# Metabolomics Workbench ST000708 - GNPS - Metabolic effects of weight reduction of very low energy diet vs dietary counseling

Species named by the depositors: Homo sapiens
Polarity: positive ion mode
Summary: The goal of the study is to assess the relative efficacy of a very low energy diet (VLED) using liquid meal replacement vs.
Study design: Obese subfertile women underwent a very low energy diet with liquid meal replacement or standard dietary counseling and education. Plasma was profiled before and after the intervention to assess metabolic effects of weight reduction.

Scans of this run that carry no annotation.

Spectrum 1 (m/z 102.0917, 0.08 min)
m/z 60.0449 (int. 100), 60.0813 (int. 9)

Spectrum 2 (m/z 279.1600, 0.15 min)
m/z 98.9717 (int. 100), 149.0166 (int. 68), 158.9891 (int. 45), 159.0257 (int. 62), 173.0431 (int. 4), 201.0371 (int. 42), 205.0765 (int. 7), 219.0079 (int. 3), 219.0440 (int. 20), 219.0797 (int. 17)

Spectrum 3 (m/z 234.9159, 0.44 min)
m/z 136.9402 (int. 100), 179.1066 (int. 3), 234.9178 (int. 23)

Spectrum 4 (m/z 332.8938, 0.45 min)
m/z 98.9851 (int. 3), 136.9391 (int. 100), 168.9476 (int. 8), 176.8797 (int. 6), 188.9330 (int. 3), 234.9166 (int. 87), 251.1005 (int. 41), 273.0146 (int. 2), 332.8920 (int. 39)

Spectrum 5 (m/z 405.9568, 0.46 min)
m/z 105.0699 (int. 13), 106.0736 (int. 7), 121.0621 (int. 5), 122.0663 (int. 6), 242.0071 (int. 4), 284.0261 (int. 6), 302.0337 (int. 8), 346.0201 (int. 100), 389.1864 (int. 68), 405.9559 (int. 95)

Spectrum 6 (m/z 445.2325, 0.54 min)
m/z 59.0630 (int. 24), 157.0997 (int. 2), 159.1207 (int. 1), 224.1051 (int. 1), 253.1940 (int. 5), 271.2059 (int. 13), 399.2911 (int. 2), 427.2745 (int. 1), 427.2950 (int. 2), 445.2289 (int. 100)

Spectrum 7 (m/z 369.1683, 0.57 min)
m/z 105.0686 (int. 100), 204.9644 (int. 26), 237.0299 (int. 36), 279.0137 (int. 46), 307.0067 (int. 24), 308.9727 (int. 81), 309.0008 (int. 24), 309.1459 (int. 32), 334.2494 (int. 34), 352.2561 (int. 52)

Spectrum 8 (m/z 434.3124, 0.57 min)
m/z 59.0643 (int. 8), 119.0853 (int. 28), 120.0888 (int. 18), 121.0913 (int. 6), 135.0803 (int. 14), 136.0830 (int. 8), 137.0881 (int. 4), 283.1435 (int. 5), 417.2170 (int. 100), 434.3108 (int. 83)

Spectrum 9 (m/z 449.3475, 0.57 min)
m/z 74.0983 (int. 11), 74.1082 (int. 2), 281.1538 (int. 2), 351.2330 (int. 1), 376.2574 (int. 12), 385.3205 (int. 2), 413.3282 (int. 2), 431.2963 (int. 4), 432.3434 (int. 3), 449.3459 (int. 100)

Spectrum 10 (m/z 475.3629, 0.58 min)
m/z 83.0880 (int. 2), 88.1125 (int. 8), 89.1162 (int. 3), 100.1150 (int. 5), 275.1726 (int. 2), 293.1798 (int. 2), 302.1831 (int. 2), 376.2582 (int. 61), 415.2045 (int. 2), 475.3614 (int. 100)

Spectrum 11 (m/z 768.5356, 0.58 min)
m/z 376.2578 (int. 100), 393.2846 (int. 57), 751.5088 (int. 9), 768.5311 (int. 26)

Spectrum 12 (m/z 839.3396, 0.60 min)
m/z 425.1346 (int. 29), 453.1659 (int. 100), 463.3616 (int. 6), 464.3672 (int. 8), 839.3367 (int. 18)

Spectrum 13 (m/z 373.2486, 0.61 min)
m/z 88.1115 (int. 66), 177.0802 (int. 13), 201.0507 (int. 29), 271.9450 (int. 10), 286.1416 (int. 100), 337.2576 (int. 9), 355.1557 (int. 8), 355.2716 (int. 19), 356.1113 (int. 16), 373.2436 (int. 84)

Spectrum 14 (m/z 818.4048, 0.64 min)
m/z 119.0844 (int. 11), 135.0797 (int. 4), 281.1419 (int. 6), 387.1794 (int. 21), 404.2115 (int. 6), 415.2098 (int. 100), 432.2346 (int. 47), 818.4085 (int. 43)

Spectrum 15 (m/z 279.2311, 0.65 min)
m/z 67.0558 (int. 7), 98.9761 (int. 99), 149.0224 (int. 100), 158.9961 (int. 57), 159.0318 (int. 73), 201.0457 (int. 59), 205.0864 (int. 8), 219.0547 (int. 21), 219.0903 (int. 16), 279.2283 (int. 19)

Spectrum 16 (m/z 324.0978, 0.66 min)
m/z 223.1050 (int. 16), 223.1451 (int. 6), 262.9847 (int. 8), 282.1961 (int. 13), 289.1556 (int. 7), 289.1933 (int. 7), 307.1328 (int. 18), 307.1676 (int. 5), 307.2615 (int. 11), 324.1018 (int. 100)

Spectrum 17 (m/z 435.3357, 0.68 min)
m/z 59.0615 (int. 10), 98.9839 (int. 8), 119.0829 (int. 15), 120.0902 (int. 12), 337.1286 (int. 12), 352.1969 (int. 13), 353.0782 (int. 47), 376.2582 (int. 100), 418.2220 (int. 59), 418.2464 (int. 7)

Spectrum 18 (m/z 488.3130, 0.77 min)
m/z 102.1292 (int. 82), 331.1299 (int. 26), 387.1875 (int. 75), 428.0117 (int. 100), 435.3319 (int. 26), 446.0155 (int. 9), 453.3516 (int. 28), 470.3224 (int. 11), 471.2545 (int. 11), 471.3612 (int. 11)

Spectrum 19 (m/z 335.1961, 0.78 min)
m/z 91.0571 (int. 3), 149.0299 (int. 13), 191.1353 (int. 4), 256.9663 (int. 21), 293.2045 (int. 2), 317.0125 (int. 10), 317.1997 (int. 16), 317.2424 (int. 13), 318.2136 (int. 8), 335.1992 (int. 100)

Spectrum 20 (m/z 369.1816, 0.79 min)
m/z 55.0592 (int. 5), 83.0511 (int. 12), 257.0605 (int. 18), 265.1939 (int. 6), 279.0035 (int. 6), 308.9645 (int. 14), 313.1168 (int. 88), 313.1402 (int. 13), 352.2360 (int. 7), 369.1847 (int. 100)

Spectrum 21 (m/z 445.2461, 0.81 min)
m/z 59.0643 (int. 14), 341.0082 (int. 4), 385.3064 (int. 2), 387.1842 (int. 2), 391.2889 (int. 1), 392.3344 (int. 3), 427.3123 (int. 1), 428.8827 (int. 4), 429.0821 (int. 2), 445.2418 (int. 100)

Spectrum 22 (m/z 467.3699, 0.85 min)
m/z 291.2238 (int. 11), 394.0903 (int. 14), 403.3583 (int. 32), 407.1600 (int. 16), 414.3450 (int. 11), 431.3490 (int. 63), 449.3550 (int. 51), 450.1596 (int. 20), 450.3640 (int. 15), 467.3675 (int. 100)

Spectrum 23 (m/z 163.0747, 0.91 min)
m/z 51.0263 (int. 8), 53.0403 (int. 3), 60.0499 (int. 7), 77.0398 (int. 44), 89.0587 (int. 4), 102.0907 (int. 3), 103.0962 (int. 19), 105.0340 (int. 100), 107.0751 (int. 3), 163.0726 (int. 61)

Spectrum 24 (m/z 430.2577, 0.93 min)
m/z 88.1121 (int. 100), 314.1269 (int. 6), 395.2866 (int. 7), 395.3167 (int. 7), 412.3256 (int. 5), 430.2512 (int. 83)

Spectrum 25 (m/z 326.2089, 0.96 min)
m/z 221.1237 (int. 20), 224.1097 (int. 12), 242.1861 (int. 12), 277.1848 (int. 24), 309.1591 (int. 14), 309.1979 (int. 17), 309.2309 (int. 25), 309.2507 (int. 20), 309.2917 (int. 31), 326.2072 (int. 100)

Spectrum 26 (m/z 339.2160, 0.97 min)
m/z 114.9630 (int. 12), 127.0880 (int. 6), 158.9984 (int. 18), 180.9826 (int. 11), 227.0871 (int. 6), 256.9636 (int. 23), 256.9919 (int. 6), 279.1104 (int. 20), 321.2096 (int. 26), 339.2154 (int. 100)

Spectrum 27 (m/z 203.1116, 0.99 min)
m/z 82.9980 (int. 100), 101.0102 (int. 49), 102.1035 (int. 8), 133.1023 (int. 9), 143.0562 (int. 55), 161.0569 (int. 10), 161.0937 (int. 15), 161.1059 (int. 15), 185.0454 (int. 9), 203.1084 (int. 40)

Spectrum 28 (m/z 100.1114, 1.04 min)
m/z 53.0392 (int. 3), 55.0581 (int. 91), 58.0310 (int. 5), 58.0388 (int. 2), 58.0670 (int. 18), 72.0501 (int. 3), 83.0875 (int. 81), 100.1135 (int. 100)

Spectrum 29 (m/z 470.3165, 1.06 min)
m/z 184.0731 (int. 9), 185.0745 (int. 5), 389.3416 (int. 22), 416.3583 (int. 5), 417.3356 (int. 15), 435.3485 (int. 16), 452.3003 (int. 9), 453.3129 (int. 8), 453.3592 (int. 17), 470.3141 (int. 100)

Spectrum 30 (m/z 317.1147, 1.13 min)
m/z 69.0725 (int. 8), 98.9738 (int. 9), 196.9440 (int. 28), 196.9916 (int. 8), 254.2520 (int. 10), 256.9640 (int. 100), 281.2510 (int. 20), 282.2488 (int. 34), 300.2597 (int. 52), 300.2918 (int. 10)
